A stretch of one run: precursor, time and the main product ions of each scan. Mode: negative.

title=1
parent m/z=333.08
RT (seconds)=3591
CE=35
287.08(100)
315.31(66)
314.46(31)
289.21(13)
297.36(10)
305.19(8)
236.99(8)
317.93(8)
294.26(6)
271.27(4)
234.99(4)
273.20(4)
299.16(4)
274.95(3)
255.31(3)
261.23(3)
208.96(2)
245.28(2)
298.16(2)
312.34(2)
125.06(2)

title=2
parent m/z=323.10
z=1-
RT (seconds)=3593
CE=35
160.94(100)
233.01(80)
305.21(45)
112.88(36)
100.97(23)
142.99(22)
221.13(16)
179.01(14)
203.10(10)
235.16(10)
275.15(7)
277.15(7)
263.13(7)
131.02(7)
124.98(6)
155.01(5)
251.13(4)
245.23(4)
167.08(4)
293.03(4)
197.07(4)
119.03(3)

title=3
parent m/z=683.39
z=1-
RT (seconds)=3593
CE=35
503.53(100)
636.66(4)
491.00(3)
513.51(3)
587.25(3)
484.81(2)

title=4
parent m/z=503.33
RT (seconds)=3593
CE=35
485.49(100)
351.39(76)
355.39(36)
383.31(35)
431.42(34)
407.40(33)
453.46(27)
363.25(23)
365.42(22)
375.46(19)
367.47(17)
484.88(17)
323.16(15)
341.11(14)
387.47(14)
357.21(13)
377.48(13)
391.52(13)
421.32(12)
486.32(11)
423.49(11)
459.32(8)

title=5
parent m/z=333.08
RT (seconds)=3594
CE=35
287.04(100)
315.32(81)
314.34(22)
289.13(19)
227.02(12)
296.99(11)
275.02(7)
303.32(6)
271.55(6)
313.28(6)
291.07(6)
312.40(5)
236.79(4)
261.19(3)
234.98(3)
255.00(3)
264.81(3)
244.11(3)
161.11(2)
272.98(2)
317.09(2)
224.42(2)

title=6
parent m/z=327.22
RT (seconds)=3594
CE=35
309.32(100)
291.33(36)
283.15(31)
229.32(20)
199.20(20)
211.21(19)
183.20(14)
281.16(11)
265.33(9)
171.17(7)
241.23(7)
247.25(5)
273.29(5)
221.45(5)
209.27(4)
310.33(3)
239.51(3)
237.09(3)
269.55(3)
222.97(3)
299.31(2)
165.14(2)

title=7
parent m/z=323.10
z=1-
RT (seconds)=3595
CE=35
233.04(100)
161.01(100)
305.17(44)
112.97(35)
142.92(27)
220.97(22)
100.89(22)
179.05(17)
277.15(11)
203.10(11)
167.08(10)
235.12(9)
279.15(8)
130.95(7)
215.15(7)
118.95(6)
263.04(5)
124.93(4)
275.29(4)
158.84(3)
293.17(3)
155.14(3)

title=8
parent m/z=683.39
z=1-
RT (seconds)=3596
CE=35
503.45(100)

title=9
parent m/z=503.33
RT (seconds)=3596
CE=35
485.41(100)
351.41(62)
383.32(33)
355.29(25)
407.46(23)
453.49(21)
375.43(20)
431.39(19)
363.32(17)
365.37(15)
367.42(13)
357.31(12)
387.38(11)
323.16(10)
337.30(10)
441.45(10)
397.45(8)
439.45(7)
423.31(7)
425.39(6)
391.44(6)
486.49(6)

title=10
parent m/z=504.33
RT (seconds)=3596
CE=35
485.43(100)
486.37(75)
351.34(65)
383.38(50)
352.36(32)
355.37(28)
365.35(28)
431.40(21)
363.28(20)
384.40(19)
408.48(18)
407.44(17)
356.42(17)
375.30(17)
364.57(16)
387.45(14)
366.49(13)
454.52(13)
397.42(12)
453.50(12)
357.37(12)
441.66(11)

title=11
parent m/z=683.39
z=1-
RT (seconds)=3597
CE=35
504.53(100)
503.50(16)
666.19(5)
663.11(4)
661.67(3)
667.16(3)
594.45(3)
626.59(3)
546.04(3)
422.29(2)

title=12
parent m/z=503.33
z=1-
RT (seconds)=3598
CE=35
485.42(100)
351.31(71)
365.38(42)
383.48(38)
355.44(35)
363.35(26)
431.40(24)
407.34(22)
453.44(19)
367.38(17)
375.32(16)
377.44(15)
387.44(13)
423.45(10)
441.44(9)
425.45(9)
391.43(9)
381.36(9)
439.42(8)
337.24(7)
357.02(7)
397.42(7)

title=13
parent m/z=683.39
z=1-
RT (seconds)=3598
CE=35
503.51(100)

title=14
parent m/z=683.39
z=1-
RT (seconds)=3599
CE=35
504.51(100)
503.47(31)
594.14(3)

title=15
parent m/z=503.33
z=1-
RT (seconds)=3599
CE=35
485.45(100)
351.31(81)
486.40(51)
383.37(50)
407.34(35)
355.40(32)
431.43(31)
352.32(28)
453.44(28)
363.40(28)
365.35(27)
387.33(20)
384.36(18)
375.35(16)
397.42(15)
366.39(14)
356.40(14)
364.30(13)
377.42(11)
367.44(11)
432.50(10)
357.42(10)

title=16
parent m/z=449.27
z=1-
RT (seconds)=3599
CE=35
287.30(100)
431.39(83)
298.99(35)
269.25(18)
403.09(10)
432.44(9)
288.32(5)
413.35(5)
389.22(4)
405.16(4)
430.68(4)
438.98(4)
359.35(4)
390.92(4)
440.82(3)
273.17(3)
299.83(3)
301.23(3)
254.28(3)
251.34(3)
285.09(2)
329.15(2)

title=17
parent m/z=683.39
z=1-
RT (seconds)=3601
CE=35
504.44(100)
503.46(28)
622.11(2)

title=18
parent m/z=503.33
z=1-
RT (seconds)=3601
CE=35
485.38(100)
351.30(73)
383.36(50)
486.52(43)
355.38(41)
352.36(31)
431.39(28)
365.43(28)
407.36(24)
453.41(22)
384.32(19)
387.42(17)
363.30(15)
367.45(15)
356.41(14)
375.34(14)
357.38(13)
366.41(13)
408.46(10)
377.52(10)
364.31(10)
421.42(9)

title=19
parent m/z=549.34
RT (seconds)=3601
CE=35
503.27(100)
520.09(5)
371.16(3)
431.38(3)
484.83(3)
531.33(3)
418.15(3)
433.61(3)
504.92(2)
497.43(2)
387.29(2)
337.05(2)
486.46(2)

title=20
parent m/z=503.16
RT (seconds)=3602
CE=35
485.39(100)
351.32(68)
383.41(38)
355.34(33)
365.37(31)
453.45(24)
363.38(23)
407.37(22)
431.46(19)
367.31(16)
375.45(15)
357.29(13)
377.46(10)
397.31(10)
387.35(10)
423.47(8)
381.28(6)
439.48(6)
421.51(6)
441.45(6)
425.41(6)
369.38(5)

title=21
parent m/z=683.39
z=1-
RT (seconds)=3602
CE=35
505.52(100)
504.53(39)
503.60(27)
639.33(8)
667.71(5)
654.96(4)
641.39(4)
661.07(3)
588.87(3)
633.96(2)
473.44(2)
656.49(2)
622.42(2)
593.12(2)
409.14(2)

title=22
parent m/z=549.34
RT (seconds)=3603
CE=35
503.27(100)
531.57(11)
530.95(10)
505.43(6)
533.73(3)
387.14(3)
457.34(3)
506.28(2)
489.50(2)

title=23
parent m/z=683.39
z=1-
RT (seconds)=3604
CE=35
505.39(100)
504.43(45)
503.40(20)
641.46(8)
550.68(7)
667.01(7)
654.94(5)
524.17(4)
485.40(4)
648.88(4)
667.64(3)
657.30(3)
603.72(2)

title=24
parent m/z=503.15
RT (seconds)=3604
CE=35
485.39(100)
351.33(63)
383.40(34)
355.33(33)
365.45(29)
431.32(23)
363.34(22)
407.38(20)
453.38(18)
375.32(15)
387.34(15)
357.40(13)
397.39(10)
377.44(9)
441.41(9)
367.45(9)
391.43(9)
421.31(8)
369.41(7)
439.49(7)
423.48(6)
337.41(6)

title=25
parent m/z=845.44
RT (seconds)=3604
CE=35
503.55(100)
829.47(7)
827.62(4)
755.29(4)
619.56(4)
351.36(4)
747.81(4)
783.34(3)
769.70(3)
665.30(3)
524.32(2)
504.38(2)
661.48(2)

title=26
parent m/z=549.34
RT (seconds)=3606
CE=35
503.35(100)
505.01(11)
387.36(10)
475.11(6)
532.66(5)
531.91(5)
429.25(4)
425.50(4)
461.32(3)
513.34(3)
286.14(3)
459.28(2)
547.31(2)
463.54(2)
416.40(2)
529.22(2)

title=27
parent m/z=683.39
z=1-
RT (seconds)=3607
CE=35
505.49(100)
504.60(71)
503.41(28)
623.13(6)
660.87(5)
641.84(5)
655.40(4)
407.25(3)
523.28(3)
645.79(3)
593.76(2)

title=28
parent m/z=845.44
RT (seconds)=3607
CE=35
503.41(100)
757.85(4)
799.69(2)
713.40(2)

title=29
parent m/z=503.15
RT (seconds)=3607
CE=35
485.40(100)
351.47(69)
383.34(41)
355.35(37)
363.36(27)
365.42(26)
407.48(23)
453.42(22)
431.43(20)
387.43(16)
375.42(16)
367.46(14)
397.48(11)
357.34(10)
441.36(10)
377.49(9)
391.50(8)
421.50(8)
423.50(8)
381.38(7)
425.38(7)
337.30(6)

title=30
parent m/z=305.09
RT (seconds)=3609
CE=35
287.21(100)
143.03(72)
286.19(46)
261.24(19)
160.90(19)
215.06(18)
126.98(15)
124.98(13)
179.07(12)
184.93(11)
244.89(10)
277.11(10)
230.91(9)
197.04(9)
155.12(9)
209.13(9)
112.98(8)
167.00(8)
275.05(8)
227.11(7)
259.20(7)
243.02(7)

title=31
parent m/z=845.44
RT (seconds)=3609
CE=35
503.44(100)
526.10(5)
759.59(4)
799.37(4)
765.81(3)
809.13(3)
739.44(3)
821.50(2)
383.37(2)

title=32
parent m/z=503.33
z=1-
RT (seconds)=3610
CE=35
487.42(100)
486.39(96)
352.41(82)
384.30(40)
454.49(39)
353.33(39)
432.39(34)
356.42(33)
366.34(33)
385.44(31)
408.42(31)
409.47(30)
368.33(30)
364.37(30)
365.42(30)
357.36(19)
351.42(19)
422.46(19)
383.49(19)
433.48(16)
398.39(16)
392.47(14)

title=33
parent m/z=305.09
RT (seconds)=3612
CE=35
287.24(100)
142.97(52)
161.08(43)
286.17(39)
215.06(37)
112.97(33)
179.10(23)
196.95(19)
275.00(19)
97.06(18)
245.01(17)
277.17(17)
100.95(16)
125.06(15)
127.02(14)
217.02(11)
231.06(11)
166.93(9)
185.07(7)
259.25(7)
169.22(6)
154.92(6)

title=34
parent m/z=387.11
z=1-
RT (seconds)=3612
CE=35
341.08(100)
369.26(23)
343.17(13)
351.37(7)
368.29(7)
326.95(5)
317.46(5)
322.83(5)
373.34(5)
247.55(4)
291.18(3)
364.59(3)
160.98(3)
325.28(3)
342.10(3)
311.27(3)
358.96(3)
269.15(2)
207.26(2)

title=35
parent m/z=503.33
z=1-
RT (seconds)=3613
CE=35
487.49(100)
486.49(85)
352.36(54)
384.25(36)
385.11(32)
432.54(28)
366.39(24)
353.44(21)
356.39(20)
454.41(20)
459.25(19)
364.29(17)
357.42(17)
351.29(16)
368.40(16)
355.39(16)
443.49(16)
455.35(15)
378.35(15)
367.29(13)
338.43(13)
398.38(12)

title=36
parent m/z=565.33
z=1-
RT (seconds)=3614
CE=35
519.49(100)
547.47(84)
469.42(71)
521.26(58)
505.36(49)
477.26(37)
445.52(34)
413.33(32)
548.28(27)
473.32(22)
353.00(22)
528.95(20)
470.65(19)
545.27(16)
474.96(15)
235.09(14)
441.28(13)
562.97(13)
485.29(13)
216.98(12)
196.83(11)
198.95(11)

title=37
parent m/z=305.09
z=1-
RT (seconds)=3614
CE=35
287.26(100)
286.27(89)
143.00(72)
261.19(35)
160.92(35)
125.05(34)
113.01(31)
214.92(27)
277.12(24)
231.31(22)
245.00(21)
126.90(20)
185.05(18)
258.99(15)
100.79(15)
275.08(14)
209.02(13)
178.74(12)
152.88(12)
196.93(11)
233.01(10)
242.48(10)

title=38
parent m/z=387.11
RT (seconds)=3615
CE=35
341.09(100)
369.10(19)
343.19(16)
325.30(6)
351.37(6)
327.04(4)
275.38(4)
368.46(4)
307.26(4)
322.63(4)
371.38(3)
282.09(3)
342.24(3)
161.06(3)
301.25(3)
355.42(3)
291.32(2)
369.95(2)
263.00(2)

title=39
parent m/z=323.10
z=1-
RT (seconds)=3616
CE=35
160.93(100)
233.08(78)
305.22(41)
112.99(31)
142.97(27)
100.91(21)
221.10(18)
235.11(14)
178.98(14)
203.11(13)
277.21(10)
279.23(7)
293.11(6)
118.90(6)
275.14(6)
130.88(4)
245.14(3)
250.79(3)
167.07(3)
125.00(3)
263.07(3)
97.01(3)

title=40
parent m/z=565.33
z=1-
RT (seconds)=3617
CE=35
519.48(100)
547.29(27)
469.36(17)
381.16(12)
521.29(8)
483.24(7)
470.59(7)
432.56(7)
507.09(6)
359.31(6)
441.32(5)
547.94(5)
529.47(5)
403.28(5)
505.62(5)
216.92(5)
235.08(4)
504.79(4)
363.29(4)
444.21(4)
477.37(3)
491.18(3)

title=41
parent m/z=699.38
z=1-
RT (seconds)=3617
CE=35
519.42(100)

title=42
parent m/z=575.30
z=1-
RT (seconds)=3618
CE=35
529.39(100)
531.37(11)
311.07(3)
511.30(3)
558.18(2)
293.00(2)

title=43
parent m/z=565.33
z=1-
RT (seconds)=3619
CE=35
519.40(100)
469.34(13)
235.15(12)
547.35(11)
521.39(7)
529.50(6)
400.31(5)
216.92(5)
537.00(4)
441.20(4)
373.74(3)
309.21(3)
507.49(3)
545.00(3)
448.92(3)
504.71(3)
430.78(2)

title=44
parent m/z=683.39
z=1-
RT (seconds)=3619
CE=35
503.49(100)

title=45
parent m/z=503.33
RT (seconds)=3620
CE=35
485.40(100)
369.32(59)
351.36(53)
337.30(44)
383.45(40)
365.37(34)
355.43(31)
407.40(31)
431.40(27)
453.34(26)
457.45(24)
363.40(23)
409.35(23)
375.48(21)
439.44(21)
441.52(19)
367.36(19)
349.27(16)
397.49(15)
387.37(13)
425.48(13)
421.48(10)

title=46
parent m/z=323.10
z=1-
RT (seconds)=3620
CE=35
161.00(100)
233.08(77)
305.20(45)
112.99(30)
100.94(24)
143.02(21)
221.03(19)
178.96(13)
203.09(12)
125.04(11)
279.27(8)
263.12(8)
235.20(8)
275.05(8)
293.04(6)
277.12(6)
158.85(5)
118.99(4)
154.90(4)
130.91(3)
128.87(3)
167.01(2)

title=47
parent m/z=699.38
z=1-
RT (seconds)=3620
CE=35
519.43(100)

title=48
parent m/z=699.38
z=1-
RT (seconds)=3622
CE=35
519.40(100)

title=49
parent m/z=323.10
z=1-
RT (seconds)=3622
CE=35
160.92(100)
233.10(83)
305.13(46)
112.93(34)
100.94(21)
142.98(21)
202.99(16)
179.09(15)
221.06(13)
279.18(11)
235.15(11)
277.12(10)
275.18(7)
124.93(7)
293.12(7)
131.00(7)
119.01(6)
159.02(5)
250.98(4)
262.89(4)
98.94(3)
167.04(3)

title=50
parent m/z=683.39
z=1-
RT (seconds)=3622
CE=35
503.51(100)

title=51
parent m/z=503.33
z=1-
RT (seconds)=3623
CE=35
485.41(100)
369.39(90)
337.35(78)
351.35(52)
457.41(46)
365.37(42)
441.50(42)
407.43(36)
383.43(35)
439.45(33)
453.41(30)
355.32(27)
409.44(26)
431.34(26)
397.32(26)
363.38(20)
387.46(19)
349.30(17)
375.34(16)
421.42(16)
367.39(14)
391.38(13)

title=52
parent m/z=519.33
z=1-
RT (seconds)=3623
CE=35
501.42(100)
407.38(18)
459.52(7)
451.45(5)
475.48(5)
425.36(4)

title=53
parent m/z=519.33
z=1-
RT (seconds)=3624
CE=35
501.37(100)
407.45(14)
459.45(7)
475.46(6)
451.38(5)
425.36(5)

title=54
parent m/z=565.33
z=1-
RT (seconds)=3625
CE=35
520.49(100)
547.83(19)
486.44(9)
386.16(8)
523.43(8)
475.96(7)
507.40(7)
408.15(6)
531.68(6)
418.23(6)
503.37(6)
405.40(5)
446.06(5)
404.49(5)
471.58(5)
314.25(4)
269.14(4)
504.04(4)
505.04(3)
549.24(3)
199.11(3)
525.01(3)

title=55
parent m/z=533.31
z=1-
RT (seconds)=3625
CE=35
471.38(100)
515.45(61)
485.35(58)
453.45(13)
503.41(8)
497.36(2)

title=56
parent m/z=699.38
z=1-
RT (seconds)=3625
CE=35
519.46(100)
520.45(86)

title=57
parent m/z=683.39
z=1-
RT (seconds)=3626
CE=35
503.41(100)
636.81(3)

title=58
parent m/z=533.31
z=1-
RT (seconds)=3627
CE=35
471.49(100)
515.37(63)
485.45(57)
453.48(15)
503.42(10)
497.36(2)

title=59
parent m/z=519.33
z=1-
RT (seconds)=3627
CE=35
501.40(100)
407.37(16)
459.43(6)
475.41(5)
451.48(5)
425.33(2)

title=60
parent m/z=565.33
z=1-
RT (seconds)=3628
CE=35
520.47(100)
388.81(9)
478.37(7)
548.37(7)
504.23(6)
470.36(5)
395.56(4)
458.14(4)
538.91(4)
549.66(4)
396.34(3)
547.61(3)
476.04(3)
550.49(3)
471.30(3)
448.02(2)

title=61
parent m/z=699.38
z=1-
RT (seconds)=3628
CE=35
519.45(100)
520.41(94)

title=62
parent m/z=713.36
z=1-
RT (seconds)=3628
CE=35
533.46(100)
703.59(30)
667.44(15)
624.34(15)
695.38(10)
649.49(10)
666.70(9)
633.74(9)
601.29(8)
528.68(6)
683.30(6)
655.56(5)
493.57(5)
489.40(4)
616.60(4)
249.24(4)
669.08(3)
449.06(3)
602.27(3)
681.06(3)
694.76(2)
550.42(2)

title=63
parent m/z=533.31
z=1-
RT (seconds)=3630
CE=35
471.40(100)
515.34(59)
485.36(53)
453.40(14)
503.52(10)
497.44(2)
457.47(2)

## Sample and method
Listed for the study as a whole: food metagenome, blank sample
Acquired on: LTQ-FT (Thermo Fisher Scientific)
Sample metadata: organism: food metagenome; food: Honey
Study: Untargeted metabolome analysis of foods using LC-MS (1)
